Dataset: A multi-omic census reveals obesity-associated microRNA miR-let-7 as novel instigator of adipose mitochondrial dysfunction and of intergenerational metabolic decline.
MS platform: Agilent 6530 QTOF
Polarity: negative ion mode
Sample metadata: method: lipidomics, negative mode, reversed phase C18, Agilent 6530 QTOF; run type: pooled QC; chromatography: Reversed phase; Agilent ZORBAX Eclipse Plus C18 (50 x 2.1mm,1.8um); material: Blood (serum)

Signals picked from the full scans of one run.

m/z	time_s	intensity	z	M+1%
176.062	308	1.3e3	-	-
135.034	308	1.7e3	-	-
449.153	308	1.5e3	-	-
236.977	308	1.5e3	-	-
104.038	308	1.2e3	-	-
186.041	309	1.5e3	-	-
1670.133	310	1.5e3	1	123
415.306	310	1.4e3	-	-
466.314	310	1.3e3	-	-
232.981	310	1.1e3	-	-
873.579	310	1.1e3	-	-
292.038	310	1.9e3	-	-
700.573	310	1.2e3	-	-
236.975	311	2.1e3	-	-
778.544	311	2.0e3	-	-
340.335	311	1.3e3	-	-
511.351	311	1.2e3	-	-
792.552	311	2.7e3	-	-
128.040	311	1.2e3	-	-
856.580	311	1.1e3	-	-
248.968	311	1.1e3	-	-
421.333	312	1.8e3	1	33
1022.561	312	1.2e3	-	-
820.571	313	1.6e3	-	-
998.565	313	2.2e3	1	60
439.382	313	1.3e3	-	-
1028.581	314	1.3e3	-	-
410.318	314	1.1e3	-	-
1080.569	314	1.1e3	-	-
269.246	315	1.2e3	-	-
1004.582	315	2.9e3	1	61
579.402	315	1.3e3	1	57
210.043	315	1.2e3	-	-
283.038	316	1.8e3	-	-
725.559	316	1.1e3	-	-
101.006	316	2.1e3	-	-
179.062	316	1.3e3	-	-
594.510	317	2.2e3	1	41
744.590	317	1.8e3	1	51
138.024	317	1.2e3	-	-
655.531	317	2.9e3	-	-
447.347	317	2.4e3	1	33
1626.156	317	1.7e3	1	74
338.237	317	1.2e3	-	-
790.554	318	2.4e3	-	-
872.598	318	1.6e3	1	68
319.236	318	1.2e3	-	-
896.570	318	2.7e3	-	-
217.126	319	1.9e3	-	-
277.190	319	1.9e3	-	-
769.559	319	1.9e3	-	-
656.535	319	1.5e3	-	-
288.015	319	1.3e3	-	-
926.598	319	2.7e3	1	38
269.101	319	1.5e3	-	-
972.594	320	3.3e3	1	69
563.434	320	1.2e3	-	-
221.012	320	1.2e3	-	-
577.449	320	2.3e3	1	37
285.185	320	1.6e3	-	-
852.581	321	1.4e3	1	53
920.567	321	2.2e3	1	56
225.007	321	2.0e3	-	-
1024.579	321	1.7e3	1	53
1031.600	321	1.6e3	1	42
720.501	321	1.6e3	-	-
1546.079	321	1.3e3	1	84
742.573	322	1.9e3	1	55
850.563	322	1.1e3	-	-
1650.159	322	1.5e3	1	94
927.570	322	1.4e3	1	50
644.548	322	1.1e3	-	-
1030.598	323	2.1e3	-	-
733.503	323	1.7e3	-	-
668.511	323	1.4e3	1	58
897.576	323	1.4e3	-	-
708.502	323	1.1e3	-	-
657.546	323	2.9e3	1	49
1000.580	323	2.2e3	1	58
745.532	324	2.5e3	-	-
1082.582	324	1.3e3	1	51
101.007	325	2.1e3	-	-
225.010	325	2.0e3	-	-
143.998	325	1.7e3	-	-
1088.599	325	1.4e3	1	72
341.120	325	1.2e3	-	-
276.997	325	1.3e3	-	-
734.514	326	2.2e3	1	55
291.011	326	1.8e3	-	-
912.595	326	1.8e3	1	70
309.183	326	1.4e3	-	-
401.145	326	1.1e3	-	-
59.080	326	3.3e3	-	-
815.629	326	1.9e3	-	-
469.032	326	1.6e3	-	-
770.519	327	2.1e3	1	57
265.154	327	1.6e3	-	-
212.103	327	1.5e3	-	-
300.014	327	1.8e3	-	-
800.583	327	1.6e3	1	58
171.138	328	1.8e3	-	-
1602.160	328	1.3e3	1	103
579.408	328	1.1e3	-	-
319.234	328	1.1e3	-	-
746.533	329	2.8e3	-	-
740.745	329	1.7e3	-	-
823.539	329	2.4e3	-	-
1581.170	329	1.6e3	-	-
796.551	330	1.6e3	-	-
363.257	330	1.5e3	-	-
309.190	330	1.4e3	-	-
155.006	330	2.6e3	-	-
886.578	330	1.3e3	-	-
221.011	330	1.3e3	-	-
1628.170	330	1.2e3	-	-
297.089	330	1.1e3	-	-
871.535	331	2.9e3	-	-
1660.165	331	1.6e3	1	105
297.247	331	1.1e3	-	-
976.582	331	3.3e3	1	61
217.126	331	1.9e3	-	-
795.557	331	1.8e3	-	-
311.173	331	1.1e3	-	-
802.595	332	2.5e3	1	52
876.553	333	1.6e3	1	53
903.602	333	1.5e3	-	-
916.596	333	1.4e3	-	-
313.084	334	2.1e3	-	-
195.087	334	1.5e3	-	-
1058.584	335	1.8e3	-	-
841.612	335	2.9e3	-	-
857.610	335	1.4e3	-	-
1064.600	336	2.6e3	1	51
575.435	336	1.2e3	1	50
908.598	336	1.6e3	1	54
644.533	336	1.5e3	-	-
353.213	336	1.5e3	-	-
1059.587	336	1.2e3	1	54
856.604	337	2.8e3	-	-
453.398	337	2.3e3	-	-
253.036	337	1.7e3	-	-
157.087	337	1.1e3	-	-
59.080	337	3.3e3	-	-
1140.587	337	1.3e3	-	-
165.045	337	1.2e3	-	-
285.186	338	1.6e3	-	-
880.602	338	1.5e3	1	56
195.091	338	1.4e3	-	-
401.143	338	1.3e3	-	-
116.976	338	1.3e3	-	-
221.009	338	1.3e3	-	-
202.039	338	1.1e3	-	-
276.997	338	1.9e3	-	-
209.009	338	1.9e3	-	-
563.467	338	1.4e3	-	-
61.992	338	1.4e3	-	-
499.174	338	1.4e3	-	-
225.066	338	1.3e3	-	-
335.038	339	1.4e3	-	-
174.006	339	1.1e3	-	-
321.008	339	1.1e3	-	-
225.007	339	2.8e3	-	-
1483.902	339	2.3e3	1	51
269.251	339	1.8e3	-	-
373.014	339	1.7e3	-	-
291.012	340	3.1e3	-	-
475.218	340	1.2e3	-	-
469.032	340	3.0e3	-	-
780.519	340	2.5e3	1	51
269.097	340	1.8e3	-	-
339.330	340	1.1e3	-	-
1482.899	341	2.6e3	-	-
341.116	341	1.9e3	-	-
579.403	341	1.7e3	-	-
179.061	341	1.6e3	-	-
904.594	341	1.1e3	-	-
910.526	341	2.9e3	1	58
992.526	341	2.2e3	1	53
217.125	341	1.9e3	-	-
269.093	341	1.8e3	-	-
422.134	341	1.5e3	-	-
288.020	341	1.5e3	-	-
776.555	341	1.2e3	-	-
319.234	341	1.2e3	-	-
882.498	341	1.2e3	-	-
753.529	341	1.2e3	-	-
876.613	342	2.7e3	1	65
798.530	342	2.1e3	1	42
225.010	342	2.1e3	-	-
375.000	342	2.0e3	-	-
886.529	342	1.7e3	-	-
545.017	342	1.6e3	-	-
968.527	342	1.2e3	1	44
647.454	342	1.2e3	-	-
1172.617	342	1.1e3	-	-
1090.615	343	2.3e3	1	67
572.483	343	1.7e3	1	43
297.088	343	1.2e3	-	-
1085.604	343	1.2e3	1	53
934.614	343	1.1e3	1	71
